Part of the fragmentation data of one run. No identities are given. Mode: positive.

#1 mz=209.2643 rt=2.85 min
strong (>30%): 163.1158 109.0531 149.0475 179.0529
medium (5-30%): 167.1470 107.1156 111.0531 135.1813 179.9615 135.0118 180.1205
weak (<5%): 188.8286

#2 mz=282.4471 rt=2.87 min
strong (>30%): 247.1898 265.2511
medium (5-30%): 149.0860 135.1465 266.1320 177.0162 163.0773 263.0876 248.2237 266.3098 109.1349 165.0259 191.1224 123.1365 154.0939 221.2522 224.0222 136.1136
weak (<5%): 111.0766 153.0660 141.1780 226.0826 156.1492 150.1460 121.1435 227.1562 142.1031 264.1463 212.1598 143.1579 181.0244 253.0038 177.1994 155.0937

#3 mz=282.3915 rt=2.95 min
strong (>30%): 247.1859 265.1948
medium (5-30%): 177.2000 135.0838 248.2014 266.1872 163.0758 109.0187 151.1065 121.0964 167.1318 263.1742 111.0966 191.1383 137.0954 245.1214 139.1176 181.0044 165.0441 236.9318 154.9800 251.0547 264.8504 219.1743 153.0609 264.2957
weak (<5%): 125.1220 196.1385 262.9587 191.9775 117.0502 254.0853 246.1832 140.9905 184.0851 209.0142

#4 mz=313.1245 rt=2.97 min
strong (>30%): 268.1200 267.2286 187.8813 177.0318 296.1967 237.0586 239.0738 295.0827 205.0166 109.0419 251.1324 293.0739 173.0531 151.1469 179.0527 133.0228 227.1419 266.0532 221.0731 275.0956 230.7742
medium (5-30%): 190.9485 116.9905 295.9461 253.0530 207.0844 297.8030 277.0286 211.0526 269.0552 231.0148 257.2606 271.0401 219.1188 241.1153 265.0842

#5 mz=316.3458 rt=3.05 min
strong (>30%): 299.2113 102.1087 297.2639 298.9600 296.8740 257.1920
medium (5-30%): 269.0221 224.1060 280.9805 184.1160 115.0751 171.1360 291.3341 298.0561 297.8487 296.2084 255.1704 192.0529 270.9595 211.0811 105.1157 284.0845 293.9285 298.3004 258.1475 112.1465 226.1829 201.9280 158.8653 219.1151 279.9272 261.2088 225.9903 272.1466 181.1157 314.0672

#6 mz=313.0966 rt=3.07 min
strong (>30%): 293.0279 268.0768 295.1302 267.0708 296.2631 203.0999 252.9981 248.8966 276.9914 294.0828 310.7099 167.1790 227.0582 269.0236
medium (5-30%): 303.6982 173.1780 144.9903 210.0531 204.9176 172.0533 267.3048 107.0855 246.9594 257.2719 258.1468 297.1908 285.8030 137.1469 284.0219 250.9904 262.0532 209.0838 254.2737 239.1541 218.9908 238.9214

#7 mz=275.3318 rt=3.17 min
strong (>30%): 230.0875 257.1431 142.0842 240.0744 260.9908 229.8655 236.0844 143.9682 109.0530 256.1154
medium (5-30%): 166.9593 245.0842 230.9566 257.7716 248.0840 241.0844 228.1761 244.0823 246.1756 191.0212
weak (<5%): 135.1733 133.0486 199.9592

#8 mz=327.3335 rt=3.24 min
strong (>30%): 133.0768 177.0770
medium (5-30%): 239.0901 283.0931 221.0803 134.0836 309.0803
weak (<5%): 195.1053

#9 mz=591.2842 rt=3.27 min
strong (>30%): 307.0673 437.0560
medium (5-30%): 574.0120 308.0582 432.0015 436.0416 479.9846 534.0388 572.1176 512.0226 575.0700 360.0208 268.8638 419.9794 364.9600
weak (<5%): 546.0339 542.0021 557.8896 531.9500 530.0406 502.9951 534.9128 337.0793 499.0174 548.0801 498.0072 421.9980 438.0910 334.0850 487.9804 292.9401 419.2849 435.1225 458.9854 405.0190 531.0862

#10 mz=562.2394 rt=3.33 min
strong (>30%): 446.9645 514.9779 503.9677 486.9836
medium (5-30%): 528.9755 504.9172 543.9376 447.9426 488.0052 515.9924 544.9142 497.0552 456.9743 546.9531 526.9601 484.9976 445.0085 470.9594 517.0610 530.0280 236.9890 442.9055 402.9907 454.9862 415.0084 485.8938 500.9501
weak (<5%): 448.9935 294.8251 360.9235 469.0137 221.0064 510.9690 456.0152 460.9311 505.9906

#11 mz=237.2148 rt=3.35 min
strong (>30%): 192.9727 137.0817 149.0244 139.0231
medium (5-30%): 165.0442 147.0291 175.0266 178.9832 145.0635 163.0741 195.0251 151.0500 191.0142 110.9937
weak (<5%): 121.0796 119.0334 109.0819 218.9868 209.0534 135.0659 201.1030 193.9879 133.1730

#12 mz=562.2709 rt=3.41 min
strong (>30%): 446.9619 486.9731 515.0104 503.9502
medium (5-30%): 504.9590 447.9902 528.9359 543.9878 516.0068 546.9500 470.9523 457.0023 496.9622 468.9845 544.9803 487.9881 485.9718 443.0406 463.9116 236.9705 527.0477 517.1082 484.9605 441.9430 529.9647 488.9873 455.0134 448.9492 458.9763
weak (<5%): 444.9990 446.0507 510.9539 404.9364 545.9424 454.0187 509.1442

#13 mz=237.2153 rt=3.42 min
strong (>30%): 193.0129 137.0348 149.0233
medium (5-30%): 139.0230 165.0108 147.0046 190.9765 111.1347 178.8596 150.9588 173.0814 208.8799 134.9878 167.0264 145.0107 163.0341
weak (<5%): 193.9901 126.9740 155.0732 124.9712 189.1058

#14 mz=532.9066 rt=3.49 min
strong (>30%): 277.0276 475.0191
medium (5-30%): 476.0089 278.0215 274.9628 281.0395 477.0084 276.0074 451.1505
weak (<5%): 279.0525 513.0848 417.0254 487.9703 307.0167 393.0318

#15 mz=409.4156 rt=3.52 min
strong (>30%): 237.0178 391.0648 166.0660 390.0723 229.0604
medium (5-30%): 364.1114 348.1157 392.1415 255.0328 232.0940 278.0840 346.0103 162.0395 357.1465 330.9906 211.9906 358.0001 349.9838 350.6813 390.4315 293.0198 166.9422 393.0342 394.0358 284.0530 382.0604 351.1125 312.2489 374.9669 377.2682 311.0859 399.9279 287.0962 334.9905 381.1122 266.1548

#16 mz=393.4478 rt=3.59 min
strong (>30%): 300.0455 216.0385 375.0828
medium (5-30%): 361.0756 301.0515 376.1111 374.1554 377.0721
weak (<5%): 343.0169 362.0676 333.0732 269.0971 217.1162 177.9832

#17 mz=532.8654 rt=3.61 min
strong (>30%): 277.0017
medium (5-30%): 475.0172 278.0096 437.1936 476.0587
weak (<5%): 279.0416 467.1779

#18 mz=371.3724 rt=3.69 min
strong (>30%): 133.0428 177.0406 283.0644
medium (5-30%): 327.1748 221.1208 239.0947 134.0523 309.0497 265.9550 353.9437 328.1223 265.0206
weak (<5%): 346.2006 304.0807 221.9780 284.0683 352.1907 134.9147 351.2101 206.0845

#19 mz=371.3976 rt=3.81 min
strong (>30%): 353.0969 133.0679 352.0811 354.0015 177.0304 355.1517 334.1866
medium (5-30%): 338.1140 283.0515 176.2001 192.0307 226.1076 308.9438 327.1047 145.1469 139.9591 339.1617 354.8435 158.9887 303.9987 133.9594 217.9381 308.1104 275.0530 299.0222 240.0532 236.1157 164.0280 264.9596 335.1461 137.0531 258.9629 296.0219 340.0529 311.1305 346.4304

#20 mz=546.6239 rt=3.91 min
strong (>30%): 307.0556
medium (5-30%): 263.0412 308.0545 305.0641

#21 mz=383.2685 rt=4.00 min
strong (>30%): 221.0240 205.0794
medium (5-30%): 222.0271 223.0770 206.0809 262.9912
weak (<5%): 305.0497 365.0507

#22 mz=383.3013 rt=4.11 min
strong (>30%): 221.0190 205.0556
medium (5-30%): 222.0137 223.0350 263.0598 206.0618 305.0442
weak (<5%): 365.0257 177.0335

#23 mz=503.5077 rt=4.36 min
strong (>30%): 459.1915 177.0535 415.2400 487.1409 249.0461 485.2062 311.0533 486.0124 221.0583
medium (5-30%): 456.1636 372.0932 223.1589 440.3038 460.1844 484.9238 283.1629 265.0480 416.0729 252.9904 414.9440 371.2208 439.1426 309.0733 353.0544 220.0218 266.9288 310.0522 458.0740 361.4287 442.0059 394.9281 390.0530 428.9911 416.3120 219.0217 341.0219

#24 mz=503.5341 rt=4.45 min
strong (>30%): 485.1537 249.0167 293.0545 459.1730 484.1442 485.9554 415.1370 487.1534 177.0789
medium (5-30%): 412.0584 486.1538 263.0177 467.1273 277.0805 221.0393 469.0205 430.7236 396.9217 265.0607 253.0527 294.1904 391.0034 429.1017 456.9106 398.6539 329.9956 418.1022 307.0526 459.9911 443.4021 441.1586 379.0627 484.7763 283.0844 311.0524 261.9802

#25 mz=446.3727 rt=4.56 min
strong (>30%): 429.1971
medium (5-30%): 430.1103 428.1821 235.0402 427.1001 259.0957 341.1516 385.0348
weak (<5%): 400.0806 386.1569 236.0958 390.1237 211.0119 411.1415 147.0690 402.1616 330.9133 221.0250 342.0792 290.0218 239.0384 336.8661 345.1393 412.2093 282.9905 413.1112

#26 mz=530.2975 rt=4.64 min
strong (>30%): 414.9515 454.9970 511.9794 471.9800 493.9950 478.9965 512.9949 453.9863
medium (5-30%): 438.9834 415.9491 472.9461 455.9890 495.0685 278.9445 513.9550 511.0308 456.9833 330.0045 221.0231 480.0094 496.0341 465.9675 410.0360 416.9871 386.0191 439.9287 307.9319 425.9825 464.9722 260.9975
weak (<5%): 437.9526 496.9622 384.9625 386.9850 453.0193 356.1038

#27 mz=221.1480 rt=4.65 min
strong (>30%): 111.0287 136.9540 193.0827 149.0532 177.1037
medium (5-30%): 122.9947 190.9844 154.8968 153.0210 158.9597 175.0843 162.9587 153.9597 179.0850 135.1443
weak (<5%): 183.1143

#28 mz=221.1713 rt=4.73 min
strong (>30%): 111.0614 193.0372
medium (5-30%): 165.0425 190.9288 177.0084 178.9758 137.0220
weak (<5%): 154.9816 175.1031 151.1466 135.0097

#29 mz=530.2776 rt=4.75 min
strong (>30%): 415.0206 512.0430 455.0187 494.0174 472.0201 479.0091 512.9872
medium (5-30%): 454.0008 472.9838 495.0069 456.0215 415.9853 278.9763 438.9791 479.9851 386.0071 513.9612 439.9904 221.0877 416.9730 307.9560 413.9816 497.0009 437.9953 465.9955 511.0617 484.0220 344.9854 426.0200
weak (<5%): 308.9324 495.9977 524.8967 470.9872 356.0011 309.9865 279.9420

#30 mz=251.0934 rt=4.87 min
strong (>30%): 209.0689 207.0468
medium (5-30%): 141.0166 219.0969 233.0325 175.0636 221.0493 189.0957 203.0748 177.0649 139.0314 111.1069 205.0714 208.0419
weak (<5%): 163.0826 191.0187 173.0578 131.0991

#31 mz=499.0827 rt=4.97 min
strong (>30%): 261.0046
medium (5-30%): 443.0297 262.0210

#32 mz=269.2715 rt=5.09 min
strong (>30%): 251.0949 209.0901 207.0824 233.0762 141.0366
medium (5-30%): 225.1072 165.0800 219.0472 111.1500 205.0035 210.0813 252.1600 175.0424 139.0872 181.0898 179.0385 174.1612 193.0473
weak (<5%): 195.0582 208.1853

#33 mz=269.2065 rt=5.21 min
strong (>30%): 251.0478 221.0621 209.0844 139.0443 207.1015 205.0566 249.0744 225.0763 233.0738 219.0734
medium (5-30%): 141.0863 165.0843 223.0706 179.1358 193.0519 175.1093 250.1214 181.0757 173.0591 237.0660 185.0385 191.0903 252.0626 206.0718 222.0526 151.1267 177.1294 208.0569 189.0364 167.0569 163.1479
weak (<5%): 195.2043 210.1194 224.0772 140.0977 147.1457

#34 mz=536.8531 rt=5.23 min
strong (>30%): 269.0903
medium (5-30%): 267.0685 270.1002 251.1068 268.0701
weak (<5%): 207.0788 209.0883 249.1542

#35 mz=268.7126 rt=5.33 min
strong (>30%): 251.0459 225.0858 207.0574 209.0747 233.0506 139.0502
medium (5-30%): 141.0596 219.0598 205.0851 165.0701 167.0549 249.0683 181.1107 179.0888 173.0854 193.0646 221.0660 111.1135 237.0668 195.0551 224.0691 226.0588 175.0170 189.0966 191.1135
weak (<5%): 177.0187 147.1102 223.0457 203.0618 201.0446 208.1089 145.0762 163.0886 140.0554

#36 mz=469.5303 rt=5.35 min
strong (>30%): 451.1949 433.2024
medium (5-30%): 452.1813 387.1595 415.2012 335.1259 405.2532 233.0850 423.2248 434.2115 353.1120 217.1384 235.1309 369.2038 199.1239 359.1822 339.1696 341.1771 319.2007 351.2290 253.1631 291.2081 416.2346 331.2150 293.0988 171.1077
weak (<5%): 388.2119 453.1743 343.1542 305.1346 259.0467 397.1780 219.1086 389.1822 277.1020 307.1544

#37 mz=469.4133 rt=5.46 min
strong (>30%): 451.1908 452.1946 453.1375 450.1974
medium (5-30%): 410.2377 233.0134 433.1100 411.1330 434.1692 432.1755 382.2355 425.0593 233.9780 385.0906 415.1900 387.1816 377.1314 359.3177 341.1010 405.1943 261.0231 435.1104 311.0157 231.0603 295.1028 221.0988 412.0610 238.1032 381.2125 355.1242 443.4795 426.2117 350.0223 317.2371 353.2547 409.1379

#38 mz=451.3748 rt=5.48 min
strong (>30%): 433.1453 432.0772 435.1500 434.1508
medium (5-30%): 273.0970 415.0467 421.2187 349.1473 419.1104 323.0164 265.0769 305.0015 277.1109 417.1447 405.2096 388.1803 367.0344 418.1327 408.0875 423.1311 288.0017 333.0325 321.0768 221.1679 390.1577 202.9740 175.0972 279.2661 199.1672 416.0921 307.0960 376.9906 409.0843 404.0532 393.0778 278.1334

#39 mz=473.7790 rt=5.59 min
strong (>30%): 457.0953
medium (5-30%): 455.0564 389.0741 371.0675 437.0850 372.0848 456.0555 429.0549
weak (<5%): 439.1082 390.1555 438.0832

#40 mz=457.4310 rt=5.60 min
strong (>30%): 439.0713 440.0700
medium (5-30%): 413.0847 441.0962 414.1306
weak (<5%): 411.1566 421.0818 237.0139

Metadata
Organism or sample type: Fungi
Instrument: amaZon X
Preparation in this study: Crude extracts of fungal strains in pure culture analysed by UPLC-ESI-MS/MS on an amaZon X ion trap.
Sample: method: UPLC-ESI-MS/MS, amaZon X; setting: root endosphere isolate; material: crude extract of pure fungal culture
Study: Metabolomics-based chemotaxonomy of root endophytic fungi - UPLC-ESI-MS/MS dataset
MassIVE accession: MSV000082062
